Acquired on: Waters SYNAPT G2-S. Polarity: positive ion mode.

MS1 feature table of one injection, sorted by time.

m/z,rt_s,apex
600.471,756,2.5e2
621.329,756,2.3e2
603.323,756,4.7e2
623.295,756,4.6e2
930.740,756,3.9e2
427.308,756,3.6e2
468.379,756,2.9e2
790.582,756,2.8e2
329.320,756,2.6e2
635.460,757,3.1e2
467.298,757,3.0e2
945.791,757,3.5e2
595.263,757,3.1e2
388.392,757,2.4e2
929.711,757,5.4e2
285.335,757,4.8e2
730.931,757,4.0e2
327.250,757,3.6e2
913.746,757,3.1e2
618.625,757,2.9e2
89.060,757,2.8e2
499.357,757,2.8e2
886.719,757,2.6e2
279.229,758,2.5e2
591.429,758,3.1e2
723.505,758,2.3e2
151.097,758,5.1e2
812.545,758,3.8e2
510.685,758,3.0e2
955.697,758,3.8e2
935.732,758,3.4e2
512.410,758,2.8e2
133.086,758,2.6e2
926.696,758,2.4e2
393.314,759,4.0e2
507.308,759,3.4e2
183.195,759,3.4e2
632.628,759,3.2e2
817.572,759,2.9e2
449.253,759,2.7e2
427.305,759,5.3e2
369.298,759,4.6e2
228.233,759,3.8e2
819.643,759,3.1e2
798.620,759,3.0e2
766.533,759,4.7e2
471.238,759,3.9e2
290.087,759,3.5e2
780.672,759,2.9e2
627.535,759,2.7e2
341.305,759,4.5e2
140.002,759,3.0e2
371.327,759,2.3e2
761.583,759,2.2e2
768.659,760,3.2e2
519.405,760,2.9e2
783.570,760,2.8e2
413.286,760,4.3e2
607.556,760,4.1e2
170.129,760,3.6e2
601.519,760,3.1e2
600.473,760,2.8e2
598.489,760,2.6e2
619.309,760,2.4e2
368.425,760,2.3e2
369.352,760,5.3e2
407.336,760,4.3e2
595.266,760,3.7e2
1132.788,760,3.2e2
384.565,760,3.0e2
483.365,760,2.6e2
279.232,760,4.2e2
187.145,760,4.1e2
363.311,760,4.0e2
955.728,760,3.5e2
794.685,760,2.8e2
956.746,760,2.7e2
589.484,760,2.6e2
595.764,760,4.7e2
766.526,760,4.2e2
547.402,760,3.9e2
887.562,760,3.7e2
791.550,760,3.4e2
360.361,760,3.1e2
955.760,760,2.7e2
576.509,760,2.3e2
493.383,760,2.2e2
594.765,761,4.9e2
810.562,761,3.5e2
913.739,761,3.0e2
797.631,761,2.9e2
799.572,761,2.6e2
793.680,761,3.5e2
941.707,761,3.2e2
629.554,761,2.8e2
930.757,761,2.8e2
843.606,761,2.4e2
941.697,761,3.7e2
686.549,761,3.4e2
468.380,761,2.5e2
